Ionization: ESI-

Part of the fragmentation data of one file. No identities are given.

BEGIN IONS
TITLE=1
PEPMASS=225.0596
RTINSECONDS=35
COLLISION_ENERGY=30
59.0117 44
71.0118 39
88.9854 72
89.0216 46
96.8626 28
96.9572 78
101.0220 23
134.9128 100
179.0536 28
182.8934 24
END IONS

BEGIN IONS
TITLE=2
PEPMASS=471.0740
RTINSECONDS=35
143.0323 13
145.0590 11
161.0425 13
165.0372 6
179.0538 100
180.0560 4
225.0598 43
471.0744 10
END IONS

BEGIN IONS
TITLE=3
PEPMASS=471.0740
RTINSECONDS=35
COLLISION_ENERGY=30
96.8606 34
128.9570 87
341.1058 100
END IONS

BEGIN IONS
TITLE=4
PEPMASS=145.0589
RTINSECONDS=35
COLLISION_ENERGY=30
127.0487 100
145.0590 96
END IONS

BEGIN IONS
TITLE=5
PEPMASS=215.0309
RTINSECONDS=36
135.0271 13
146.0430 7
165.0372 4
191.0537 62
192.0561 3
195.0482 5
215.0312 100
END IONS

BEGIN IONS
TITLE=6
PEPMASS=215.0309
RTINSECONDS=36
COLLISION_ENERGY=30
72.5632 71
96.8618 100
END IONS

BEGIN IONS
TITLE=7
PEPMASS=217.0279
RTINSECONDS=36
135.0271 13
146.0430 7
165.0372 4
191.0537 62
195.0482 5
215.0312 100
217.0280 33
END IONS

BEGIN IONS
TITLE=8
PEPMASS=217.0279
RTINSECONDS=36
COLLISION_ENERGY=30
59.0118 71
71.0116 71
89.0218 78
96.8620 100
END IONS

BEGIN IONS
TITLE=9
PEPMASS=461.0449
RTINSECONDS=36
146.0430 7
215.0312 100
216.0338 5
217.0280 33
341.1078 7
387.1135 28
END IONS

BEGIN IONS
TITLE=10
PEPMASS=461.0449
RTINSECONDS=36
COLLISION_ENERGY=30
96.8597 100
118.9277 40
END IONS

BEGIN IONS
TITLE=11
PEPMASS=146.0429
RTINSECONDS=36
132.0270 13
135.0271 100
146.0430 57
END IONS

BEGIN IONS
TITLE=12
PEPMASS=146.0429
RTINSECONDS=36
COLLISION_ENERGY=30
96.8594 12
102.0533 100
128.0322 34
146.0428 11
END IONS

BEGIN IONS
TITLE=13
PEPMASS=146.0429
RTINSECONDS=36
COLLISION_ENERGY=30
102.0534 100
128.0323 39
146.0423 15
END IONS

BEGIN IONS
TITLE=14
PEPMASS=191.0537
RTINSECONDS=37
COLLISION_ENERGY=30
85.0269 22
87.0062 31
111.0061 100
129.0162 4
191.0535 23
END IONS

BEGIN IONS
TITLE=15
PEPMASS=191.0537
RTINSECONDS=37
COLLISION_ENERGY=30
85.0269 29
87.0062 30
111.0060 92
129.0163 4
133.0113 4
191.0536 100
END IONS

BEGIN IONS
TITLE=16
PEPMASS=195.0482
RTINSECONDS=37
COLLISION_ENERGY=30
59.0118 19
71.0114 12
75.0062 60
87.0062 46
99.0057 16
105.0166 66
129.0163 70
147.0273 32
177.0373 29
195.0484 100
END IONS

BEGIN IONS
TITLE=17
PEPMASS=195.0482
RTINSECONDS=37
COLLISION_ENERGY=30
71.0115 5
75.0063 22
87.0061 16
96.9572 100
99.0064 5
105.0164 23
129.0159 24
147.0266 12
177.0374 12
195.0483 37
END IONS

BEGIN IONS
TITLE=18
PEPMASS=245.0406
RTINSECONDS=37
135.0271 13
165.0372 4
191.0537 62
195.0482 5
215.0312 100
216.0338 5
217.0280 33
END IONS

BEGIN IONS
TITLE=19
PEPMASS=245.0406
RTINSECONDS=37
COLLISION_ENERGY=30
78.9566 38
101.0219 24
108.8991 9
119.0322 13
152.9930 100
171.0040 23
245.0408 79
END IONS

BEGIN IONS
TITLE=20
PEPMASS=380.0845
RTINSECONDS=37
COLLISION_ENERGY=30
96.8596 57
380.0839 100
END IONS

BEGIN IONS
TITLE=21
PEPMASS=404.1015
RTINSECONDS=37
191.0537 74
195.0482 6
377.0850 100
378.0877 10
379.0816 31
404.1021 12
END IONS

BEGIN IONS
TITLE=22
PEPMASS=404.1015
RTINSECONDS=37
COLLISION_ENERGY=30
61.9862 100
72.3808 9
96.8626 11
END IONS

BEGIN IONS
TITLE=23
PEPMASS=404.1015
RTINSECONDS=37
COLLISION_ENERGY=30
61.9861 100
END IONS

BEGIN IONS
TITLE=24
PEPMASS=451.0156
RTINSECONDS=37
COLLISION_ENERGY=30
96.8627 10
108.8992 100
END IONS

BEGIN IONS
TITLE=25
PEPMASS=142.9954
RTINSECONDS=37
128.0318 4
132.0270 13
133.0109 10
135.0271 100
142.9956 17
END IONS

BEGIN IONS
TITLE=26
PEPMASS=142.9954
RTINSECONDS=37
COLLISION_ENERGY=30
142.9960 100
143.0221 56
END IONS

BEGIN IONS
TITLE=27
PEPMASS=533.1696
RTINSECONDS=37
165.0372 5
191.0537 74
195.0482 6
377.0850 100
378.0877 10
379.0816 31
404.1021 12
533.1699 5
END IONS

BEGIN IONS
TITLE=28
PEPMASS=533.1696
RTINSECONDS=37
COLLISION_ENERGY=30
72.5912 8
96.8573 10
191.0535 100
END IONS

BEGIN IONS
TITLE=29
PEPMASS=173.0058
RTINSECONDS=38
133.0117 100
135.0267 5
END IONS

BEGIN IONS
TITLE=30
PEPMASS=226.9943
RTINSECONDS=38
226.9944 100
END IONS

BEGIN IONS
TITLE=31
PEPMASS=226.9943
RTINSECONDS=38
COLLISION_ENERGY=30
57.0326 17
71.0116 17
83.0112 13
85.0269 20
99.0060 72
111.0059 50
112.9851 100
129.0163 22
142.9955 15
173.0062 26
END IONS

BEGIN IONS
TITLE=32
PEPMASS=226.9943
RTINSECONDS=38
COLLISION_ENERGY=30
71.0114 22
96.8620 41
99.0062 67
111.0060 30
112.9853 100
173.0057 26
END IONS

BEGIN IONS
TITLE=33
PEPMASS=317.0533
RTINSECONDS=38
133.0119 100
191.0540 12
215.0309 10
226.9946 5
END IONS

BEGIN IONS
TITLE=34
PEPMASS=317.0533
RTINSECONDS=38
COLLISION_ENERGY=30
101.0220 16
115.0009 27
133.0114 100
145.0115 22
317.0527 94
END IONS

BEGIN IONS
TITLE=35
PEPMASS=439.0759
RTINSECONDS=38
133.0120 100
END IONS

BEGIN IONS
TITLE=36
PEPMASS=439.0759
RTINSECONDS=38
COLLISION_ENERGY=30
78.9565 12
96.9575 100
96.9670 43
END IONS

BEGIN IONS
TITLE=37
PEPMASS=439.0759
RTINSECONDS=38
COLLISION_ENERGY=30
96.8578 7
96.9575 100
96.9670 18
END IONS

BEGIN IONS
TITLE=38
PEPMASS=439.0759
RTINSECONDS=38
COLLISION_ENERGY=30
96.8616 19
96.9573 100
96.9674 20
END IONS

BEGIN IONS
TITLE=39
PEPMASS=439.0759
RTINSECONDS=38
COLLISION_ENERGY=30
96.9577 100
END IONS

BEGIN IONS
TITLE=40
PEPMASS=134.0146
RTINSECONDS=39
133.0120 100
134.0146 4
END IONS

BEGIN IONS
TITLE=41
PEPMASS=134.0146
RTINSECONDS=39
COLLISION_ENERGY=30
71.0116 18
72.0148 46
72.9907 5
73.9940 5
116.0042 100
134.0148 22
END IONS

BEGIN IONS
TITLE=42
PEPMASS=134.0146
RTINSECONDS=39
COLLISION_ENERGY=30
71.0114 21
72.0148 47
72.9905 7
73.9939 5
90.0253 5
116.0042 100
134.0150 19
END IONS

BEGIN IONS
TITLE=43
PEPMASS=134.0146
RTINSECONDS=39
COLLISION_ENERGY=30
71.0114 21
72.0148 47
73.9943 6
90.0252 5
107.0333 4
116.0042 100
134.0150 16
END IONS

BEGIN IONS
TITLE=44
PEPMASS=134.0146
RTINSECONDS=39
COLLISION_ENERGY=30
71.0116 16
72.0147 52
96.8603 25
116.0043 100
134.0145 22
END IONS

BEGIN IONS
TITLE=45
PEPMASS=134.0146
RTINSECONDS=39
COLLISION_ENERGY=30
72.0149 51
96.8584 30
116.0041 100
END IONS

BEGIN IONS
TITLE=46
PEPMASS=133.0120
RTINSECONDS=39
133.0120 100
END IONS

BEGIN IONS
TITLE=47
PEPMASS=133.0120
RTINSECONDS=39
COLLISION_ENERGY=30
71.0115 65
72.9905 9
89.0217 5
115.0008 100
133.0113 18
END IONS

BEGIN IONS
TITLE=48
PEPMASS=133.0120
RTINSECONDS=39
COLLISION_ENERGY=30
71.0116 70
72.9906 11
89.0217 7
115.0010 100
133.0113 17
END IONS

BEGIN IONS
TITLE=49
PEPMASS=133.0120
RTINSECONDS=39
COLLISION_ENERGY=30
71.0116 71
72.9904 9
89.0218 9
96.8628 4
115.0008 100
133.0114 18
END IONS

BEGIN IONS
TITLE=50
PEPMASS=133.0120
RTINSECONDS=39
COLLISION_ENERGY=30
71.0115 67
72.9905 10
89.0219 7
96.8624 6
115.0008 100
133.0112 16
END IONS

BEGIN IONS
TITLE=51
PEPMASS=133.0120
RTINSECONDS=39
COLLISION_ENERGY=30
71.0116 68
72.9905 12
89.0220 6
115.0009 100
133.0112 17
END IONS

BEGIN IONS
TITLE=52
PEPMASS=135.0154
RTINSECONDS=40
133.0120 100
END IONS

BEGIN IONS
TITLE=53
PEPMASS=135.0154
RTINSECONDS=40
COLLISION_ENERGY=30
71.0116 58
72.9911 15
73.0154 31
73.0807 14
75.0061 36
96.8603 21
115.0009 29
117.0050 100
135.0158 16
END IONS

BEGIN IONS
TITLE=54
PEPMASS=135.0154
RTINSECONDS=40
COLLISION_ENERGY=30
71.0115 54
75.0064 44
117.0051 100
END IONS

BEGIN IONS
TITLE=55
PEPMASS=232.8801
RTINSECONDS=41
133.0120 100
END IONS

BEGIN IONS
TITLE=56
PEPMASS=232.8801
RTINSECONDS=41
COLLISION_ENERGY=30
96.9573 100
115.9178 25
116.9256 7
END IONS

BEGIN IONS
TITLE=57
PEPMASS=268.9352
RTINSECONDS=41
133.0120 100
END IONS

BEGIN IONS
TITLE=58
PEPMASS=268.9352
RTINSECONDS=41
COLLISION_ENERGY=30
71.0115 5
96.8581 7
115.0009 20
133.0112 100
END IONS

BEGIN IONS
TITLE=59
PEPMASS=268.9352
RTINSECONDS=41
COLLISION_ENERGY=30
71.0117 5
115.0008 24
133.0113 100
END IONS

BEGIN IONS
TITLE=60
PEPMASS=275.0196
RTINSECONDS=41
133.0120 100
END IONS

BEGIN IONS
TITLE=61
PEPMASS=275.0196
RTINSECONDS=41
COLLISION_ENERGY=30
71.0113 7
96.8601 9
115.0009 55
159.0078 69
275.0196 100
END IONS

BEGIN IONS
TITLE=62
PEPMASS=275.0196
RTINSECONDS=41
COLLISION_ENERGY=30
96.8614 11
115.0008 64
159.0078 79
275.0193 100
END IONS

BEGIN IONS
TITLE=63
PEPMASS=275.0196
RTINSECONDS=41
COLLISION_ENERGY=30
115.0010 47
159.0081 75
275.0197 100
END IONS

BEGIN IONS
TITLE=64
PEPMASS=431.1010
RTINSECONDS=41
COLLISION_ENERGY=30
88.9855 100
END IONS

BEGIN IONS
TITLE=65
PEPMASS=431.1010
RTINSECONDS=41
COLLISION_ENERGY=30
88.9854 100
133.0108 11
END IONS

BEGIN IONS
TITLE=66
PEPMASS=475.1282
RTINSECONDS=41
133.0120 100
END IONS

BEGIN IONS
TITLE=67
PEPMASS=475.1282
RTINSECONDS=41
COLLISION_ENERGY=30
96.8630 9
115.0008 29
133.0112 100
END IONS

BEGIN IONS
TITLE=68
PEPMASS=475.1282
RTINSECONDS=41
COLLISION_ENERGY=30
72.4379 19
96.8574 33
115.0009 24
133.0116 100
END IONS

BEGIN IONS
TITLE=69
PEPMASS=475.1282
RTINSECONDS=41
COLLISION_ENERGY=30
96.8585 38
133.0114 100
END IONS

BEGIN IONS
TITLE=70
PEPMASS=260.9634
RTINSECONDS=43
133.0120 100
END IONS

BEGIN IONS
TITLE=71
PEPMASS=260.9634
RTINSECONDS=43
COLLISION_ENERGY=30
96.8593 14
115.0008 27
133.0115 100
146.8962 14
END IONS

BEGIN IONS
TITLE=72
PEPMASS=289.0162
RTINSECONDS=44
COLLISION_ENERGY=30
96.8602 6
96.9569 12
115.0007 25
116.9258 6
133.0112 100
END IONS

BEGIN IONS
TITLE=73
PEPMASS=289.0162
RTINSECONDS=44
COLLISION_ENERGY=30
96.8617 12
96.9575 29
115.0004 18
133.0113 100
END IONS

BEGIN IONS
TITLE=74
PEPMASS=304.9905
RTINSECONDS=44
260.9634 11
268.9354 28
270.9320 3
274.0226 9
275.0197 45
275.9186 11
276.0206 3
289.0162 25
304.9909 100
END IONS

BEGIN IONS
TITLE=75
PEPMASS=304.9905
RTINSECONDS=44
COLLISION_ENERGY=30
115.0010 19
133.0115 100
END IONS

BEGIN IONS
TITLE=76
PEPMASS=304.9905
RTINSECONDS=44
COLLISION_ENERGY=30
115.0008 28
133.0114 100
END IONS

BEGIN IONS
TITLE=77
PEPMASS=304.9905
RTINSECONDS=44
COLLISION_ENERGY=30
71.0114 6
96.8632 4
115.0007 29
133.0114 100
END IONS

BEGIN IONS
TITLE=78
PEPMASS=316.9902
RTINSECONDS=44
145.0114 100
260.9634 11
275.9186 10
287.9199 11
289.0162 24
316.9907 12
END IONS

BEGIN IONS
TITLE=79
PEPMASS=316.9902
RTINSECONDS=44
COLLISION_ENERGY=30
96.8585 89
133.0112 100
END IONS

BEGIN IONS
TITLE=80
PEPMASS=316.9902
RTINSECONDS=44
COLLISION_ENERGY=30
96.8592 29
133.0110 100
END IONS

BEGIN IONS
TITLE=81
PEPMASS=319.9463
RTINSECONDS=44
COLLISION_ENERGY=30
103.9178 47
104.9255 35
130.9410 46
185.9595 100
END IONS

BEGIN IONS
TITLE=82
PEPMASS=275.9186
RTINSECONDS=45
260.9634 100
275.9186 98
END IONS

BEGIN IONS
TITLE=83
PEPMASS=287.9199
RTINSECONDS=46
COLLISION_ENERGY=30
96.8613 57
99.9232 100
115.9176 54
END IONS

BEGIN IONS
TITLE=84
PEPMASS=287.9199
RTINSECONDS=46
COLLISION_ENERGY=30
96.8600 53
99.9228 100
115.9178 40
END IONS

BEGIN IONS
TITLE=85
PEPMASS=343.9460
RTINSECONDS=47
145.0114 100
287.9199 11
343.9460 12
END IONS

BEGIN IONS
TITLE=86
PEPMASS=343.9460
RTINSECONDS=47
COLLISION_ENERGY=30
99.9230 100
END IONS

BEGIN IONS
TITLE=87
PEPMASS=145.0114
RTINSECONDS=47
145.0114 100
END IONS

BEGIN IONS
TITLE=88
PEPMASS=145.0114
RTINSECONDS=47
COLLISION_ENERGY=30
57.0326 22
101.0218 100
END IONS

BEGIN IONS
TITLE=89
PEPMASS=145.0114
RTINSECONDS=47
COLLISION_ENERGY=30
72.7847 38
96.8617 48
101.0216 100
END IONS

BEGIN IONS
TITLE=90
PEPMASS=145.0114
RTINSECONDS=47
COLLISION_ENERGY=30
72.7835 33
96.8574 31
96.8638 27
101.0216 100
END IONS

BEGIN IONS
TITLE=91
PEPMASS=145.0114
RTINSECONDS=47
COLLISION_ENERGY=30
101.0219 100
END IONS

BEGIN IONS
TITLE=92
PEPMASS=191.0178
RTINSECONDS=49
191.0181 100
END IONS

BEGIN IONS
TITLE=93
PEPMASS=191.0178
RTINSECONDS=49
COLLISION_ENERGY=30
85.0269 21
87.0061 33
111.0060 100
129.0164 4
191.0172 8
END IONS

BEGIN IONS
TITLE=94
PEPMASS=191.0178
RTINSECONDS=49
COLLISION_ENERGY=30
85.0268 23
87.0061 33
111.0060 100
129.0162 5
191.0174 8
END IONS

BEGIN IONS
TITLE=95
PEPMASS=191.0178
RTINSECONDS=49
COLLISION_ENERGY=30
85.0269 23
87.0062 31
111.0061 100
129.0162 4
191.0175 8
END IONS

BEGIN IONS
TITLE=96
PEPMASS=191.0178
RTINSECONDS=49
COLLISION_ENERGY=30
85.0270 27
87.0062 34
102.9461 12
111.0061 100
129.0162 4
162.8901 5
191.0175 9
END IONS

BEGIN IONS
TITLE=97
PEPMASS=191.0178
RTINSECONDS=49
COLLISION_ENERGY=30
85.0268 30
87.0061 31
102.9461 25
111.0058 100
129.0162 6
133.0113 4
146.8959 6
146.9353 6
162.8902 9
191.0185 9
END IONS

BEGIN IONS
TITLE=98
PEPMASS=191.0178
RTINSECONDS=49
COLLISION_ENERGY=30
85.0269 38
87.0061 37
102.9460 44
111.0059 100
116.9257 6
133.0109 9
146.8954 14
146.9358 10
162.8904 16
191.0185 9
END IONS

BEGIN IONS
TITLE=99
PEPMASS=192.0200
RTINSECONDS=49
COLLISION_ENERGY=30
85.0269 13
86.0302 19
87.0063 19
88.0094 18
111.0059 21
112.0093 100
192.0199 13
END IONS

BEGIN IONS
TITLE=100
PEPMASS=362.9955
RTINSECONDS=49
362.9957 100
END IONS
